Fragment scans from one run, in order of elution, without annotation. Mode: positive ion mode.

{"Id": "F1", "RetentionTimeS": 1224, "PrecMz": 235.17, "mz": [120.930, 133.006, 147.138, 149.035, 153.087, 160.999, 163.026, 173.199, 175.122, 177.067, 179.077, 189.219, 191.010, 191.936, 193.029, 199.154, 201.139, 203.074, 204.861, 207.037, 217.004, 218.127], "ab": [6, 7, 8, 9, 5, 6, 42, 8, 14, 19, 52, 28, 7, 7, 24, 8, 9, 6, 5, 23, 100, 8]}

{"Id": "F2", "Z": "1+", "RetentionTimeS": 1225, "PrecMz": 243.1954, "mz": [108.983, 111.118, 127.121, 141.021, 163.068, 164.987, 169.043, 173.015, 182.965, 187.009, 189.050, 201.061, 207.095, 215.056, 225.079, 226.009], "ab": [1, 1, 1, 2, 2, 1, 2, 1, 1, 1, 12, 3, 45, 3, 100, 2]}

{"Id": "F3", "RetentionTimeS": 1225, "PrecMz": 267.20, "mz": [109.052, 127.059, 135.082, 151.064, 153.092, 167.104, 173.055, 183.120, 186.827, 194.928, 197.077, 203.165, 204.995, 206.974, 211.132, 221.116, 222.204, 225.097, 230.999, 239.291, 249.134, 250.169], "ab": [2, 3, 2, 2, 3, 3, 3, 3, 2, 4, 4, 3, 3, 5, 8, 16, 3, 13, 12, 9, 100, 6]}

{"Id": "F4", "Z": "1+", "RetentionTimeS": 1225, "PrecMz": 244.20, "mz": [125.059, 133.919, 138.986, 160.829, 170.033, 172.805, 173.948, 177.076, 185.234, 186.204, 190.067, 198.159, 199.010, 200.070, 208.105, 209.025, 216.073, 216.928, 226.047, 227.149, 228.961, 232.165], "ab": [2, 1, 2, 1, 2, 2, 1, 2, 5, 2, 3, 2, 3, 2, 27, 1, 7, 2, 100, 4, 2, 2]}

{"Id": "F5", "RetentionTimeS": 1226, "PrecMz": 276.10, "mz": [162.139, 176.168, 187.040, 194.873, 203.139, 203.929, 208.234, 215.910, 217.090, 220.113, 225.062, 226.033, 228.790, 230.253, 232.162, 234.208, 240.161, 244.279, 248.136, 257.107, 258.128, 259.155], "ab": [7, 9, 4, 4, 7, 5, 9, 15, 7, 14, 8, 42, 4, 6, 14, 9, 13, 11, 8, 11, 100, 7]}

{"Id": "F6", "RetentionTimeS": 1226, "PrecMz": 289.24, "mz": [87.933, 89.059, 106.015, 106.998, 189.156, 215.210, 225.228, 227.233, 228.135, 229.055, 231.103, 233.114, 243.061, 243.996, 245.113, 247.094, 253.052, 256.948, 261.021, 270.269, 271.106, 272.056], "ab": [17, 3, 58, 16, 2, 3, 3, 39, 32, 7, 2, 6, 10, 2, 3, 6, 7, 3, 5, 4, 100, 4]}

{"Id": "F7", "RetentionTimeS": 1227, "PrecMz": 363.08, "mz": [137.125, 165.061, 174.951, 189.134, 207.165, 217.091, 218.136, 230.282, 235.089, 236.170, 285.127, 299.196, 301.211, 303.185, 304.974, 316.124, 317.076, 318.201, 319.023, 327.207, 344.229, 345.112], "ab": [4, 5, 9, 5, 4, 13, 5, 4, 20, 12, 4, 6, 5, 12, 5, 10, 17, 6, 6, 16, 22, 100]}

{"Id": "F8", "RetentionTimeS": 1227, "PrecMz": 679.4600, "mz": [357.314, 381.246, 541.503, 543.491, 551.005, 563.076, 589.587, 593.472, 596.941, 599.154, 607.329, 615.179, 617.337, 621.613, 622.182, 637.006, 638.387, 643.076, 657.231, 661.117, 662.199, 670.222], "ab": [22, 18, 8, 8, 10, 15, 8, 11, 10, 8, 14, 13, 9, 12, 8, 11, 8, 40, 17, 100, 12, 14]}

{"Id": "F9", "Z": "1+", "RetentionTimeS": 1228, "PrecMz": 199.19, "mz": [72.007, 80.997, 83.026, 84.044, 93.886, 97.088, 98.111, 111.032, 112.114, 114.124, 122.074, 125.014, 139.076, 143.164, 157.033, 158.032, 164.163, 167.093, 171.104, 180.942, 182.172, 184.076], "ab": [9, 9, 22, 18, 7, 9, 15, 18, 10, 16, 10, 8, 10, 16, 46, 15, 8, 11, 38, 100, 11, 9]}

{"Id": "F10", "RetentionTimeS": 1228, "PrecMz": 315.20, "mz": [141.918, 151.066, 173.202, 187.046, 199.154, 209.139, 213.219, 235.161, 241.017, 251.085, 253.073, 255.167, 257.121, 269.136, 270.157, 271.067, 272.250, 279.197, 285.260, 287.087, 297.100, 298.180], "ab": [4, 3, 3, 5, 3, 3, 8, 5, 11, 3, 3, 11, 3, 15, 5, 6, 3, 14, 4, 9, 100, 6]}

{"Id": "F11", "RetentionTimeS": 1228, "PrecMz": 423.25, "mz": [175.116, 222.853, 239.048, 241.226, 277.158, 278.038, 281.142, 295.004, 307.028, 309.271, 325.990, 330.881, 347.186, 359.255, 369.191, 370.242, 377.201, 378.115, 387.083, 395.216, 405.192, 406.299], "ab": [4, 11, 6, 5, 29, 7, 5, 16, 4, 5, 5, 4, 8, 10, 94, 6, 15, 8, 26, 7, 100, 11]}

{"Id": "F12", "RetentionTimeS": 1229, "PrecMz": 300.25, "mz": [180.103, 191.195, 216.141, 218.045, 223.054, 229.996, 240.148, 241.181, 242.051, 244.107, 254.118, 255.118, 256.203, 257.053, 258.304, 259.070, 264.284, 268.053, 272.124, 273.010, 282.165, 283.129], "ab": [2, 3, 5, 3, 2, 3, 6, 13, 3, 3, 15, 42, 3, 8, 7, 4, 12, 6, 4, 8, 100, 13]}

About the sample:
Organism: Ircinia campana
MS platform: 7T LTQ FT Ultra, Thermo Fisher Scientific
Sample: method: reverse phase LC, positive ESI, FT-ICR; material: seawater dissolved organic matter extract; setting: near-shore hard bottom reef; treatment: exhalent seawater
Data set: MetaboLights MTBLS281 - GNPS Sponge exhalent seawater contains a unique chemical profile of dissolved organic matter
Tags: Coral reef sea water
MassIVE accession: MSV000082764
